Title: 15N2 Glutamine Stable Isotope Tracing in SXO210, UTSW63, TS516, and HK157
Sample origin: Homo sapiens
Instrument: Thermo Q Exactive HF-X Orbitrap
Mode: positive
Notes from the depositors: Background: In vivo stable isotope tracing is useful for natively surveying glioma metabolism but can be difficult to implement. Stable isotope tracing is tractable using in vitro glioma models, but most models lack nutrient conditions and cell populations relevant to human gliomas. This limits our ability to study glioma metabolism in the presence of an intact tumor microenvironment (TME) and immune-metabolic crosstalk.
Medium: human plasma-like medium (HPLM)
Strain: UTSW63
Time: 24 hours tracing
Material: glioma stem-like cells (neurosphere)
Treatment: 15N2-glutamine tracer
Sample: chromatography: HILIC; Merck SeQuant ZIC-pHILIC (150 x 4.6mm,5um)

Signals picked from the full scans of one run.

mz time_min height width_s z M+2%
239.094 7.50 2.0e5 10 - -
184.073 7.50 1.4e5 6 - -
343.164 7.52 2.6e5 9 - -
307.109 7.52 1.9e5 5 - -
199.180 7.52 1.6e5 14 - -
118.122 7.52 1.4e5 20 - -
300.859 7.54 2.4e5 14 - -
345.065 7.54 1.9e5 5 - -
77.572 7.54 1.2e5 10 - -
152.022 7.56 1.8e5 10 - -
186.033 7.60 1.3e5 17 - -
74.060 7.60 1.3e5 17 - -
128.953 7.61 1.8e5 5 - -
219.026 7.63 1.4e5 8 - -
188.092 7.63 7.9e4 8 - -
194.032 7.65 2.2e5 6 - -
422.958 7.65 8.5e4 5 - -
117.102 7.65 8.5e4 5 - -
193.001 7.65 5.7e4 8 - -
122.085 7.67 1.9e5 6 - -
157.073 7.67 1.7e5 7 - -
112.086 7.67 1.4e5 9 - -
119.089 7.67 1.2e5 6 - -
216.014 7.67 1.0e5 6 - -
128.070 7.67 7.3e4 9 - -
332.094 7.71 8.6e4 5 - -
130.086 7.71 7.4e4 8 - -
259.891 7.73 2.2e5 5 - -
301.876 7.73 2.1e5 5 - -
93.044 7.73 2.0e5 10 - -
290.133 7.73 1.8e5 5 - -
307.025 7.73 1.8e5 3 - -
146.092 7.73 1.7e5 11 - -
100.112 7.73 1.5e5 17 - -
187.071 7.73 1.3e5 7 - -
88.050 7.73 1.2e5 9 - -
114.893 7.73 1.2e5 8 - -
207.017 7.73 8.7e4 9 - -
292.101 7.75 2.3e5 5 - -
308.090 7.75 2.3e5 9 - -
231.062 7.75 1.7e5 9 - -
149.999 7.75 9.6e4 5 - -
203.930 7.77 1.4e5 6 - -
160.060 7.77 1.1e5 5 - -
717.059 7.79 2.6e5 7 - -
136.061 7.79 2.0e5 20 - -
709.070 7.79 1.9e5 5 - -
187.957 7.79 1.7e5 8 - -
273.018 7.79 1.4e5 5 - -
457.969 7.81 2.5e5 6 - -
145.049 7.81 2.2e5 6 - -
610.974 7.81 2.1e5 3 - -
294.999 7.81 1.7e5 9 - -
385.152 7.81 1.1e5 15 - -
94.045 7.81 1.0e5 16 - -
111.091 7.81 8.5e4 10 - -
300.859 7.82 2.7e5 8 - -
159.076 7.82 2.6e5 9 - -
101.071 7.82 2.4e5 6 - -
495.925 7.82 2.2e5 8 - -
199.998 7.82 2.0e5 8 - -
338.340 7.82 1.8e5 11 - -
77.571 7.82 1.5e5 9 - -
144.065 7.82 1.4e5 8 - -
225.042 7.82 1.4e5 10 - -
82.065 7.82 1.3e5 8 - -
96.044 7.82 1.3e5 9 - -
702.069 7.84 2.3e5 6 - -
208.169 7.84 1.3e5 8 - -
248.058 7.84 1.1e5 13 - -
586.030 7.86 2.7e5 8 - -
169.058 7.86 2.7e5 5 - -
185.032 7.86 2.6e5 3 - -
98.919 7.86 2.5e5 20 - -
189.023 7.86 1.9e5 3 - -
224.981 7.88 1.7e5 3 - -
708.077 7.88 9.2e4 5 - -
473.117 7.90 2.6e5 7 - -
74.097 7.90 1.4e5 9 - -
496.096 7.90 1.2e5 7 - -
125.070 7.90 8.8e4 17 - -
153.063 7.90 8.2e4 6 - -
124.039 7.90 8.0e4 3 - -
465.142 7.90 7.8e4 5 - -
86.060 7.92 2.6e5 8 - -
474.114 7.92 2.5e5 8 - -
344.064 7.92 1.8e5 7 - -
304.898 7.92 9.3e4 7 - -
376.896 7.92 6.2e4 7 - -
134.117 7.92 3.6e4 6 - -
87.044 7.94 2.0e5 6 - -
227.063 7.94 9.3e4 8 - -
382.043 7.94 8.4e4 7 - -
192.998 7.96 1.6e5 6 - -
320.872 7.96 9.5e4 7 - -
78.955 7.96 8.8e4 9 - -
322.908 7.96 7.0e4 7 - -
116.034 7.96 6.9e4 5 - -
398.849 7.96 6.2e4 6 - -
105.067 7.96 5.6e4 7 - -
